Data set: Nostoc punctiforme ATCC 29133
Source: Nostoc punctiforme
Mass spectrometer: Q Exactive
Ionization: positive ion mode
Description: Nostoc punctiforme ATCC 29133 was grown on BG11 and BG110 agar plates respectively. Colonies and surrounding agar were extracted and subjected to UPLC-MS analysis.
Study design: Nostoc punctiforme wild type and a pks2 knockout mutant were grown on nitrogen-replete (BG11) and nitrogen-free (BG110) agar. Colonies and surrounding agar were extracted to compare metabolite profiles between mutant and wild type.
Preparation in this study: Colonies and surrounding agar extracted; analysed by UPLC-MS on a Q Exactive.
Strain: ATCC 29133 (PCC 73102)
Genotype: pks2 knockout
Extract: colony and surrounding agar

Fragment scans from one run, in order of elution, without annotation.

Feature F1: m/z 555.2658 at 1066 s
198.9739 100
555.2642 57
463.2181 37
464.2231 9
107.9670 5
216.9841 4
437.2102 4
69.0455 4
465.2296 3

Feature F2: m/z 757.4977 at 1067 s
195.0024 100
563.5024 11
184.0726 7
564.5046 4
585.4894 3
107.9670 3

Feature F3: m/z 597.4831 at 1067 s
69.0453 100
541.4199 30
542.4221 14
379.2681 11
435.3315 3
395.2620 3
380.2704 3

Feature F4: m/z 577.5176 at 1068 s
577.5248 100
95.0859 66
73.0290 55
109.1013 38
83.0860 36
81.0704 32
57.0706 31
97.1014 30
71.0861 28
69.0704 23
89.0601 22
85.1015 21
133.0859 20
123.1172 15

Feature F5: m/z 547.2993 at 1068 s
195.0025 100
353.3041 25
547.2997 10
377.0606 10
354.3079 6
176.9920 6
463.3561 4
528.4776 4
107.9669 4
123.9408 3
196.0056 3

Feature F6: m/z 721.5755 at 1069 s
397.2733 100
398.2767 20
549.4874 18
721.5789 18
467.2025 9
195.0027 8
550.4905 8
198.9737 6
347.2907 6
95.0857 5
81.0703 4
184.0727 4
569.2823 4
107.9671 4

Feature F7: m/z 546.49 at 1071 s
195.0025 100
546.4871 49
353.3039 27
377.0605 11
176.9919 7
354.3074 5
107.9669 5
528.4780 4

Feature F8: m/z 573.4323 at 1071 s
573.4320 100
107.9670 14
192.9442 4
277.9209 4
69.0454 2
555.4440 2
571.4172 2
92.0399 1
487.2326 1
571.4998 1
556.4432 1
62.9824 1
101.0712 1
487.3552 1

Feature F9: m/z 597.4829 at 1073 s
69.0453 100
541.4202 32
542.4226 15
379.2682 12
435.3304 4
395.2627 4

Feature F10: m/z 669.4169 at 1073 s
669.4164 100
69.0453 38
613.4581 10
545.4238 9
107.9670 8
259.1684 6
546.4244 5
614.4552 5
571.4653 4
549.4865 4
120.9661 4
489.3585 3
229.0010 3
572.4695 3

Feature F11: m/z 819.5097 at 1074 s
198.9737 100
819.5098 58
216.9838 8
537.2545 8
199.9774 4
463.2175 4
515.2743 4
327.2263 3
107.9670 3

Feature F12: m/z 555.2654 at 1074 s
198.9739 100
555.2656 57
463.2183 36
464.2229 9
351.2491 7
107.9669 7
216.9840 5
69.0454 4
465.2333 4
199.9776 3
437.2091 3

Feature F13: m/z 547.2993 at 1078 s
195.0025 100
353.3039 24
377.0604 12
547.2971 10
354.3076 7
176.9920 7
107.9670 6
463.3555 6
123.9410 4
528.4808 4
196.0061 4
545.4885 3
545.3992 3

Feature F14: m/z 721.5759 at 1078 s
397.2733 100
398.2765 22
721.5785 19
549.4854 12
467.2030 12
550.4830 5
107.9669 5
198.9735 5
195.0026 4
347.2910 4
569.2809 4
555.2646 3
625.5140 3

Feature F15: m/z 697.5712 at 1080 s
207.1851 100
697.5704 32
208.1884 12
529.2496 8
285.1625 7
105.0007 6
107.9670 5
599.4965 4
577.5167 4
198.9741 4
437.2021 3
120.9660 3

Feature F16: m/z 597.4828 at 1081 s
69.0453 100
541.4197 31
542.4225 15
379.2679 12
435.3306 4
395.2628 4
380.2696 3

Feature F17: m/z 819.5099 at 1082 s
198.9738 100
819.5087 53
216.9845 6
537.2538 5
327.2252 4
515.2740 4
463.2175 3

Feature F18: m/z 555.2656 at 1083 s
198.9738 100
555.2653 56
463.2181 39
107.9669 11
464.2222 6
435.1953 6
351.2507 6
69.0452 6
216.9845 5
166.9739 5
437.2095 4
199.9772 3

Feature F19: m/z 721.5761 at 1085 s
397.2735 100
721.5845 23
398.2767 20
467.2036 17
549.4869 7
347.2908 5
465.3694 5
198.9741 4
195.0021 4
107.9672 4
468.2096 4

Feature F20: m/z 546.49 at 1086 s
195.0023 100
546.4872 54
353.3038 26
377.0603 18
107.9669 8
176.9919 7
354.3072 6
463.3560 5
528.4785 4

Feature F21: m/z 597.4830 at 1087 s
69.0453 100
541.4203 32
542.4228 15
379.2679 11
435.3306 4
395.2630 3

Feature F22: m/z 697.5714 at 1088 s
207.1851 100
697.5699 30
208.1886 12
529.2507 6
105.0007 6
285.1628 6
107.9671 5
599.5001 5

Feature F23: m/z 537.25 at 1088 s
537.2515 100
69.0453 56
535.4988 18
423.3749 9
195.0024 7
299.0612 6
517.4969 5
535.4086 5
451.2472 5
467.2017 4
424.3780 4
107.9670 4
535.3055 3
227.1573 3

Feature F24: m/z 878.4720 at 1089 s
793.4934 100
198.9738 67
794.4973 46
217.1039 19
791.4772 3
555.2648 3
107.9669 3

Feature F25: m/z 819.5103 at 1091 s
198.9739 100
819.5095 52
216.9842 7
537.2563 5
515.2748 5
327.2260 4
199.9776 4
463.2185 3

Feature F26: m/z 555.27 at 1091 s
198.9739 100
555.2662 58
463.2180 38
107.9671 14
166.9746 9
464.2207 8
69.0454 7
216.9846 6
435.1944 6
468.2073 5
437.2099 5
553.2850 4
277.9217 4
465.2328 4

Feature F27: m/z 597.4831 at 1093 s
69.0453 100
541.4203 30
542.4224 14
379.2683 11
435.3309 4
380.2703 3
395.2634 3

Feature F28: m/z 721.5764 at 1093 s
397.2739 100
398.2771 23
467.2039 19
549.4896 6
347.2917 6
468.2092 4
198.9736 4
465.3719 3
569.2817 3

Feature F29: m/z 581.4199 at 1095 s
327.1953 100
328.1989 20
515.3176 13
581.4184 12
579.5311 10
107.9670 9
69.0455 7
207.1853 7
343.2199 5
277.2133 5

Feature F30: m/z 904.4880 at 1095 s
819.5098 100
198.9738 61
820.5121 52
467.2049 12
107.9670 9
821.5159 6
277.9202 6
819.6644 3
